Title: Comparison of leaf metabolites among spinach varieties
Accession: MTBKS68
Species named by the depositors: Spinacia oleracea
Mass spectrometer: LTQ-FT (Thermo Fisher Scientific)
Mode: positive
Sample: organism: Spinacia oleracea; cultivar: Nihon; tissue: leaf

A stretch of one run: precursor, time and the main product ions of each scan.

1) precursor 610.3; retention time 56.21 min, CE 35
195.2:150
365.3:76
366.2:139
369.3:80
397.2:403
398.3:893
437.2:118
448.2:469
449.2:999
578.2:352

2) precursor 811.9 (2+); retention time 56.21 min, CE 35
666.5:164
680.3:370
681.0:406
723.5:124
736.7:393
737.6:999
788.8:174
794.2:106
1165.5:108
1166.6:150

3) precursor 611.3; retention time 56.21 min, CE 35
195.1:171
366.2:116
367.2:118
397.2:350
398.2:708
399.2:914
448.2:321
449.2:729
450.2:999
579.2:480

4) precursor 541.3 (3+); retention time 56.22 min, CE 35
491.3:109
497.8:36
509.7:83
525.5:28
679.8:37
680.5:27
736.6:999

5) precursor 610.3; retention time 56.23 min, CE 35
195.1:185
366.2:121
369.3:104
397.2:482
398.3:999
436.3:83
437.2:111
448.2:614
449.2:986
578.2:313

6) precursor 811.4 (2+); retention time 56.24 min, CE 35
666.2:107
680.0:196
680.6:393
722.9:148
736.9:999
788.5:190
793.4:59
794.1:65
1164.4:62
1165.5:178

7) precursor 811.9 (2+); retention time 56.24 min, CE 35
679.9:129
680.7:633
681.4:140
723.4:172
736.9:747
737.6:999
788.8:246
794.1:138
1165.5:135
1166.6:166

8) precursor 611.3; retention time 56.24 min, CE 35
366.3:130
367.3:110
397.2:332
398.2:619
399.2:897
438.2:155
448.2:184
449.2:750
450.3:999
579.2:420

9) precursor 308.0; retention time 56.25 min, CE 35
175.1:98
180.2:41
202.1:315
208.1:74
209.2:80
237.9:29
244.1:896
245.2:130
265.9:489
280.0:999

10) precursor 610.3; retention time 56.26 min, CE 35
195.1:196
365.2:108
366.2:109
397.2:726
398.2:882
436.2:118
448.2:839
449.2:999
577.3:124
578.2:314

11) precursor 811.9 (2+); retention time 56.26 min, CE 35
667.1:131
680.6:670
681.4:98
722.8:82
723.5:167
736.7:269
737.4:999
788.8:211
1165.6:121
1166.5:147

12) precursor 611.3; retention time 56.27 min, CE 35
195.1:123
367.2:119
397.3:330
398.3:556
399.3:753
438.2:124
448.2:190
449.2:611
450.2:999
579.2:304

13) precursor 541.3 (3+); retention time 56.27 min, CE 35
491.4:107
497.9:51
509.6:70
524.9:23
525.7:33
680.1:60
736.5:999
737.4:24

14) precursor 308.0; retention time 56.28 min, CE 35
175.0:89
180.1:26
202.0:297
208.2:82
209.1:79
216.1:24
244.1:819
245.1:112
265.9:457
280.0:999

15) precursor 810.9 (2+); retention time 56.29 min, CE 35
665.8:139
680.0:512
722.6:137
736.6:999
788.1:209
793.2:87
1065.5:83
1164.5:184
1165.5:97
1221.6:87

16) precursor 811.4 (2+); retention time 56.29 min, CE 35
666.1:162
679.7:200
680.5:454
723.0:114
736.7:999
737.4:241
788.5:181
793.2:69
1164.5:113
1165.5:161

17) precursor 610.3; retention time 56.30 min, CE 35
195.1:127
366.3:119
369.2:105
397.2:412
398.2:919
437.1:105
448.2:523
449.2:999
577.7:93
578.3:243

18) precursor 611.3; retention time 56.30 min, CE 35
195.1:156
367.2:108
397.3:389
398.3:679
399.2:832
438.2:138
448.3:267
449.3:811
450.3:999
579.2:454

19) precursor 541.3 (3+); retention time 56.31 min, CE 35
453.8:30
491.4:119
497.7:35
509.7:109
525.8:50
582.7:20
680.0:41
736.6:999
737.5:59

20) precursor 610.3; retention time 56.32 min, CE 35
195.1:175
365.1:83
366.2:112
369.2:79
397.3:490
398.2:999
437.2:95
448.3:571
449.2:978
578.3:386

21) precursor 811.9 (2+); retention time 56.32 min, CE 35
666.9:148
680.2:256
681.0:510
723.3:175
736.7:339
737.3:999
738.0:241
788.9:268
1165.6:154
1166.6:162

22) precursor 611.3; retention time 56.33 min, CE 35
195.1:144
367.1:123
397.2:347
398.3:706
399.3:735
438.2:149
448.2:189
449.2:759
450.3:999
579.3:401

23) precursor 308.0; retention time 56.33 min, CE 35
175.1:72
180.2:44
202.1:272
208.1:76
209.2:73
238.1:43
244.1:878
245.1:125
265.9:444
280.0:999

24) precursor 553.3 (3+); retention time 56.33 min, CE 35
456.9:258
533.5:298
541.8:237
575.5:226
621.7:233
632.5:269
676.4:408
690.5:999
701.6:290
747.0:252

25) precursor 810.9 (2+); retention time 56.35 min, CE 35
666.0:150
679.8:296
680.5:266
723.1:99
736.5:999
788.1:202
793.2:88
1065.4:98
1164.6:189
1165.5:100

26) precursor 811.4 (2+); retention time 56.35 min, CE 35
666.2:115
680.2:582
681.0:83
722.8:129
736.8:999
737.5:259
788.5:180
1066.4:71
1164.5:85
1165.5:185

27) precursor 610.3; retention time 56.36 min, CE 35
195.2:118
366.3:123
369.3:100
397.3:678
398.2:998
436.2:107
437.2:143
448.2:776
449.2:999
578.3:361

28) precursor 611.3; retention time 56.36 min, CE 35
195.1:99
370.2:100
397.2:369
398.3:640
399.2:819
438.2:164
448.2:195
449.2:682
450.2:999
579.3:434

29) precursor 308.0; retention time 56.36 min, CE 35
175.1:93
202.0:318
208.1:75
209.2:89
216.1:26
238.0:25
244.1:863
245.1:129
266.0:479
280.0:999

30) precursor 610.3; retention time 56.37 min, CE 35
195.2:154
366.2:107
369.2:125
397.2:693
398.2:972
436.2:112
437.2:122
448.3:782
449.3:999
578.3:309

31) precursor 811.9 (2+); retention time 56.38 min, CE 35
666.8:142
680.2:272
680.9:627
723.6:172
736.6:382
737.3:999
738.0:259
789.0:293
1165.5:175
1166.5:188

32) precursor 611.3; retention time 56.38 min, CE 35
195.1:182
397.2:353
398.2:705
399.2:937
437.2:125
438.2:125
448.2:305
449.2:854
450.2:999
579.3:398

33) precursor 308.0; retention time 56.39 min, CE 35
175.1:84
180.1:31
202.0:272
208.1:87
209.1:77
238.1:27
244.1:850
245.1:139
265.9:500
280.0:999

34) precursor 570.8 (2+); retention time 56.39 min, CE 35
449.1:32
483.0:40
491.9:55
505.8:36
506.4:33
539.5:52
541.5:999
542.4:102
561.5:132

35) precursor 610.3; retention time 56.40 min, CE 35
195.2:196
365.2:126
366.2:128
397.2:769
398.2:999
436.2:108
437.2:123
448.1:800
449.2:987
578.2:337

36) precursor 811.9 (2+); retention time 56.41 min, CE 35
666.6:112
680.2:214
681.0:379
723.2:172
737.1:999
737.9:176
788.9:167
794.1:133
1165.5:140
1166.5:148

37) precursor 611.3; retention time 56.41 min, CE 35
195.1:153
397.2:339
398.3:645
399.2:814
437.2:117
438.3:115
448.2:204
449.2:706
450.3:999
579.4:410

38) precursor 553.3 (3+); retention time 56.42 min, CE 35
425.8:397
451.6:397
457.2:319
541.5:378
542.1:381
575.4:445
632.0:741
676.4:546
690.2:999
691.0:939

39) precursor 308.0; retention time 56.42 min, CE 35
175.0:86
180.2:37
202.0:299
208.2:78
209.1:100
238.1:28
244.1:905
245.2:135
265.9:474
280.0:999

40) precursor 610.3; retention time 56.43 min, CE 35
195.2:173
366.2:172
368.3:92
369.2:94
397.1:647
398.2:999
436.4:102
448.2:679
449.2:987
578.3:357

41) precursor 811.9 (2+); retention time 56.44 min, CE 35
666.9:159
680.0:124
680.7:522
723.2:146
736.8:552
737.5:999
788.8:236
794.1:161
1165.5:122
1166.6:176

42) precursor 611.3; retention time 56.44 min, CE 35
195.0:133
370.3:83
397.2:397
398.2:637
399.3:852
438.2:133
448.2:209
449.2:678
450.2:999
579.3:397

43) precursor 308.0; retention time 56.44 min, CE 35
175.1:96
202.1:298
208.1:101
209.2:80
223.0:34
238.0:34
244.1:883
245.1:130
265.9:467
280.0:999

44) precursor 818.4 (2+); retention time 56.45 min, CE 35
665.9:294
680.0:831
722.6:249
736.3:672
736.9:245
778.0:842
786.4:999
787.0:602
1065.4:274
1164.5:601

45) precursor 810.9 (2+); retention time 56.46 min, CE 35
666.0:261
680.0:890
722.6:304
736.3:999
736.9:916
787.8:170
788.5:143
1065.5:159
1164.5:320
1165.5:176

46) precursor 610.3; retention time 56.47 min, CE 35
195.1:168
365.2:102
366.3:127
369.2:97
397.2:603
398.2:999
437.1:144
448.1:675
449.1:950
578.3:305

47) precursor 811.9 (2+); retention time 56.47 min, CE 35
666.3:118
680.5:699
681.4:115
723.3:130
736.8:549
737.5:999
788.8:216
794.1:133
1165.6:141
1166.5:184

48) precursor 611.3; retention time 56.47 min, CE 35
195.1:135
367.3:129
397.2:350
398.3:676
399.2:804
438.1:142
448.3:222
449.2:731
450.1:999
579.4:352

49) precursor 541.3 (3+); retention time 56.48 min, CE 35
456.2:33
482.2:36
491.3:240
497.6:49
509.7:175
525.0:55
525.8:65
680.0:94
736.3:999
736.9:799

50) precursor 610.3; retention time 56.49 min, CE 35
195.2:110
366.2:134
369.3:78
397.2:508
398.2:999
436.2:91
437.1:114
448.2:607
449.3:986
578.3:330

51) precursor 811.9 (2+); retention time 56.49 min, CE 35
666.9:122
680.3:300
681.0:354
723.5:97
737.1:999
737.9:183
788.9:192
794.5:65
1165.5:94
1166.5:150

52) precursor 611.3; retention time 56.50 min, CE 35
195.1:143
196.2:106
397.2:375
398.2:665
399.2:779
437.1:111
448.2:204
449.2:702
450.2:999
579.3:397

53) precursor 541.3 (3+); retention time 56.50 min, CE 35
456.3:21
491.3:131
497.9:48
509.6:77
525.7:50
626.3:20
679.8:45
680.4:30
736.5:999
737.5:39

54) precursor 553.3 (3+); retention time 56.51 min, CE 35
451.6:204
457.1:231
538.5:248
541.7:283
575.4:237
622.0:243
631.9:537
676.6:366
690.5:999
701.5:206

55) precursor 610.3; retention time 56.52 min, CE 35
195.2:163
366.2:155
369.1:111
397.2:646
398.2:964
436.2:108
437.1:107
448.2:668
449.2:999
578.3:323

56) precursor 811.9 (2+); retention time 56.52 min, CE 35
666.2:107
667.1:68
680.1:224
680.9:394
723.5:135
736.6:316
737.5:999
788.8:155
1165.5:123
1166.5:140

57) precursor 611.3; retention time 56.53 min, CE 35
195.1:137
397.2:381
398.2:717
399.2:791
438.2:120
448.2:236
449.3:790
450.2:999
578.5:117
579.2:385

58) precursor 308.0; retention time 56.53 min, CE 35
175.1:96
180.1:39
202.1:294
208.1:72
209.1:96
238.0:32
244.1:900
245.0:122
266.0:510
280.0:999

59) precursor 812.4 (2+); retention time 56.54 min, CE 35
667.1:186
680.4:310
681.2:668
723.8:179
737.3:999
738.0:989
789.4:354
794.6:172
1166.5:162
1167.5:162

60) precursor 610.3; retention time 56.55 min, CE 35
195.2:139
366.2:173
369.2:90
397.2:503
398.2:999
436.2:81
437.3:150
448.3:715
449.2:980
578.3:410

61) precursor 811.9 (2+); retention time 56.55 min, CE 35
666.7:160
680.2:256
680.9:576
723.5:201
736.6:379
737.4:999
738.0:191
788.9:324
1165.5:169
1166.5:176

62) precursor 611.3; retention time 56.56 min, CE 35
195.1:120
196.1:100
367.2:92
397.4:311
398.3:489
399.3:652
448.3:207
449.3:568
450.3:999
579.3:400

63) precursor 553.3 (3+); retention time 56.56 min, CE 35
457.2:251
468.1:340
533.4:272
541.6:264
575.4:368
621.9:302
631.6:279
632.4:381
676.5:402
690.5:999

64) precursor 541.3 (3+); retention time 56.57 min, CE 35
482.0:22
491.3:141
497.7:24
509.7:75
525.7:54
582.9:30
626.4:23
680.0:58
736.6:999
737.4:23

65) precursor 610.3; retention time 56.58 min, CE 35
195.1:191
366.1:135
369.3:109
397.2:606
398.2:941
436.2:98
437.1:103
448.2:752
449.2:999
578.3:304

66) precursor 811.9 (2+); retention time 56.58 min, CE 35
666.6:177
680.1:307
680.9:525
723.2:193
736.6:363
737.4:999
738.0:229
788.8:256
1165.5:142
1166.5:172

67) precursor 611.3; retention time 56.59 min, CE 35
195.2:146
370.3:136
397.2:309
398.2:653
399.2:903
438.3:117
448.2:245
449.2:768
450.2:999
579.2:437

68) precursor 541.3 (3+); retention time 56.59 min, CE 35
491.3:128
497.9:58
509.7:96
525.5:38
680.0:47
736.5:999

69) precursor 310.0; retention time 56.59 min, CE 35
177.1:62
202.1:87
204.1:158
209.1:52
244.0:249
245.2:78
246.1:557
247.1:72
267.9:446
282.0:999

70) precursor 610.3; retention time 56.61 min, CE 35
195.1:158
366.2:128
369.1:122
397.2:482
398.2:999
436.2:73
437.1:113
448.2:496
449.3:954
578.3:344

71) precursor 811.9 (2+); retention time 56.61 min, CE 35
667.0:118
680.7:556
681.4:131
723.4:181
736.8:445
737.5:999
788.9:291
794.0:112
1165.6:110
1166.6:157

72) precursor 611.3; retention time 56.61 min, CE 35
195.0:177
367.3:112
397.3:422
398.3:647
399.2:784
438.2:126
448.2:248
449.2:798
450.2:999
579.3:454

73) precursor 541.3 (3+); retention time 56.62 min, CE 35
404.8:23
491.4:103
497.7:40
509.6:86
525.8:48
626.3:21
680.0:68
736.5:999
737.4:30

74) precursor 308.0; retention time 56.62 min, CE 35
175.1:76
180.2:44
202.0:289
208.1:50
209.2:102
238.1:24
244.0:839
245.2:87
266.0:459
280.1:999

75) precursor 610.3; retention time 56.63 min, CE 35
195.1:133
365.2:68
366.2:112
369.2:80
397.2:516
398.2:916
437.3:132
448.2:476
449.2:999
578.3:316

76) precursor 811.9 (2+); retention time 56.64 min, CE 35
666.9:144
680.2:319
680.9:510
723.2:177
736.8:534
737.5:999
789.0:313
793.8:93
1165.6:168
1166.6:173

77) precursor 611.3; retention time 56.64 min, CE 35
195.2:120
367.3:114
397.2:327
398.2:712
399.3:774
438.2:144
448.3:263
449.3:698
450.2:999
579.2:472

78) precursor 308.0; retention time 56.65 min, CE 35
175.0:72
180.2:35
202.0:308
208.2:60
209.1:87
216.0:35
244.1:876
245.1:127
265.9:516
280.0:999

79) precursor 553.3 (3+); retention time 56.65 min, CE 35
498.6:184
533.8:274
541.8:424
575.4:293
631.9:496
676.2:193
681.8:183
690.8:999
701.5:317
732.7:195

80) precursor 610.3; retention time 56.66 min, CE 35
195.1:178
365.2:130
366.3:130
397.2:777
398.2:965
436.2:120
448.2:925
449.2:999
577.3:124
578.3:355

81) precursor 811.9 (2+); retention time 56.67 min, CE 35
667.0:123
680.1:227
680.9:498
723.2:153
736.8:466
737.5:999
789.0:293
794.6:87
1165.6:108
1166.6:181

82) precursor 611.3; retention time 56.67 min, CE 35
195.1:128
367.3:136
397.2:406
398.2:730
399.3:931
438.2:132
448.2:268
449.3:834
450.2:999
579.2:419

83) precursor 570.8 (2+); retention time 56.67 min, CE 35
408.4:26
482.7:23
483.5:35
491.9:46
506.0:77
539.6:69
541.5:999
542.4:99
561.5:123

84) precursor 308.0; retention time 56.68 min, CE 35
175.0:84
180.2:29
202.1:293
208.2:86
209.2:105
223.0:26
244.1:961
245.1:99
266.0:496
280.0:999

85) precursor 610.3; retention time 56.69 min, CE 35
195.1:186
365.1:102
366.2:123
397.3:716
398.2:999
436.3:98
437.2:111
448.2:788
449.2:994
578.2:339

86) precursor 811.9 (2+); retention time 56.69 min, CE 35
666.9:165
680.2:311
680.8:506
681.6:151
723.2:218
736.8:626
737.5:999
788.8:250
794.1:186
1166.5:221

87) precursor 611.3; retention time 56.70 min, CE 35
195.1:147
367.2:114
397.3:368
398.2:643
399.2:799
438.2:126
448.2:172
449.2:773
450.2:999
579.2:420

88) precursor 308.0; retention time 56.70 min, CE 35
175.1:85
180.2:32
202.1:268
208.1:83
209.2:82
238.1:28
244.1:902
245.1:127
266.0:479
280.0:999

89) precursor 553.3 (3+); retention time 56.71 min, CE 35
457.2:349
460.8:208
541.7:408
575.4:392
622.1:211
631.7:303
632.3:211
676.6:320
690.5:999
701.6:264

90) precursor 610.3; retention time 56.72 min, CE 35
195.1:173
236.2:95
366.3:125
397.2:679
398.2:999
436.2:94
437.2:95
448.2:644
449.2:994
578.2:305

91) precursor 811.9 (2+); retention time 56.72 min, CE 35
680.3:307
681.0:382
723.4:154
736.7:364
737.4:999
788.9:183
794.5:90
1165.5:114
1166.5:125
1223.5:78

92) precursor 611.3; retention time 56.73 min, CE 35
195.2:127
367.2:104
397.2:397
398.2:610
399.2:759
438.2:101
448.2:200
449.2:726
450.2:999
579.2:385

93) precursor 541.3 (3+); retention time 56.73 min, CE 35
491.3:117
497.9:56
509.7:84
525.7:58
680.0:61
736.5:999
737.4:31

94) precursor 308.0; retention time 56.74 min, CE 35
175.1:83
180.1:34
202.1:289
208.2:94
209.2:95
216.0:28
244.1:999
245.2:139
266.0:480
280.0:983

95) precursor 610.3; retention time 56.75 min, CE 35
195.1:199
366.3:120
368.3:121
397.2:863
398.3:886
436.2:150
448.2:999
449.2:826
577.2:150
578.2:328

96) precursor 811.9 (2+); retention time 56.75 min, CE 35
667.0:123
680.1:186
680.9:467
723.3:176
737.1:999
738.0:185
788.8:170
794.1:120
1165.6:127
1166.5:162

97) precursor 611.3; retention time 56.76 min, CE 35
195.0:146
366.2:152
367.2:110
397.3:449
398.3:766
399.3:788
448.2:245
449.2:789
450.3:999
579.3:424

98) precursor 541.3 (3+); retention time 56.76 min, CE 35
491.3:112
497.7:54
509.6:112
525.8:42
679.9:49
736.5:999

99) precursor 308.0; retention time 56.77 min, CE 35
175.1:67
180.2:34
202.1:300
208.2:75
209.1:75
238.0:28
244.0:980
245.1:124
265.9:530
280.0:999

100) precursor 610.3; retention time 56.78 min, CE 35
195.1:156
365.2:117
366.2:125
397.2:609
398.2:947
436.1:110
437.2:110
448.2:668
449.2:999
578.3:328

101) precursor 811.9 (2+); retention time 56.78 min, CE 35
680.2:259
680.9:442
723.6:136
736.6:260
737.3:999
737.9:238
789.0:270
794.1:105
1165.6:120
1166.5:177

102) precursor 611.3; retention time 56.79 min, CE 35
195.1:184
367.2:108
397.3:333
398.3:716
399.3:673
438.2:109
448.1:198
449.2:658
450.2:999
579.3:380

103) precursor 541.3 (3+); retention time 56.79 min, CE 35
491.3:125
497.8:48
509.6:76
525.6:56
680.0:55
736.5:999

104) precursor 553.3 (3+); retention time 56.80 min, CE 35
529.6:275
532.2:408
541.9:500
621.9:465
632.1:633
676.6:274
681.9:270
690.3:999
691.0:551
733.2:353

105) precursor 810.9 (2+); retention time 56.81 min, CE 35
666.0:249
680.1:960
722.5:250
736.3:999
736.9:748
787.8:220
788.5:156
1164.5:300
1165.5:178
1221.5:206

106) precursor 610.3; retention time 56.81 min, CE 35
195.1:192
365.2:116
366.2:108
369.2:128
397.2:640
398.2:971
437.2:119
448.2:689
449.2:999
578.2:357

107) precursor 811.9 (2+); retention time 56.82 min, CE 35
666.5:178
680.1:251
680.9:450
723.5:118
736.6:284
737.4:999
788.9:243
794.1:98
1165.5:129
1166.5:142

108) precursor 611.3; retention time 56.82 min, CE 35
195.0:157
366.2:134
367.3:110
397.2:439
398.2:795
399.2:907
448.2:277
449.2:999
450.2:972
579.3:458

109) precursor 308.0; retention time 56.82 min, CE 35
175.1:62
180.0:24
202.0:247
208.1:68
209.2:94
216.2:24
244.1:871
245.1:136
265.9:469
280.0:999

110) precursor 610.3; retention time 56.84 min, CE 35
195.1:135
366.3:101
369.3:106
397.2:375
398.3:900
436.3:87
437.3:99
448.2:504
449.2:999
578.2:311

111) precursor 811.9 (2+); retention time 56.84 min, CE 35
666.6:149
680.2:320
680.9:504
723.1:185
736.8:517
737.5:999
788.9:318
794.4:109
1165.5:132
1166.5:191

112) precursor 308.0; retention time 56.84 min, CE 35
175.1:83
180.2:40
202.1:270
208.1:62
209.1:93
238.1:22
244.1:795
245.1:125
266.0:505
280.0:999

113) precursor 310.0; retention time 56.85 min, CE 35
177.0:61
202.0:105
204.1:183
209.1:64
244.1:302
245.2:65
246.0:541
247.1:76
268.0:532
282.0:999

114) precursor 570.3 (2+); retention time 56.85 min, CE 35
448.9:26
482.8:27
483.4:25
492.0:39
506.0:88
539.5:67
541.5:999
548.6:24
561.5:137

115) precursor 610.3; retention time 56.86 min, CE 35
195.1:194
366.2:113
397.2:774
398.2:964
436.2:114
437.3:105
448.2:850
449.2:999
577.3:117
578.2:383

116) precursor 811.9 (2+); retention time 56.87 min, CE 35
666.2:116
667.0:153
680.2:298
680.9:582
723.2:223
736.9:713
737.6:999
788.8:222
1165.5:124
1166.6:247

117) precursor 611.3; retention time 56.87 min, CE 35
195.1:191
366.2:140
397.2:483
398.2:715
399.2:949
438.2:146
448.2:216
449.3:768
450.2:999
579.4:452

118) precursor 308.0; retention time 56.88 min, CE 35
175.1:106
180.2:29
202.0:314
208.1:60
209.2:77
238.0:44
244.1:944
245.1:120
265.9:492
280.0:999
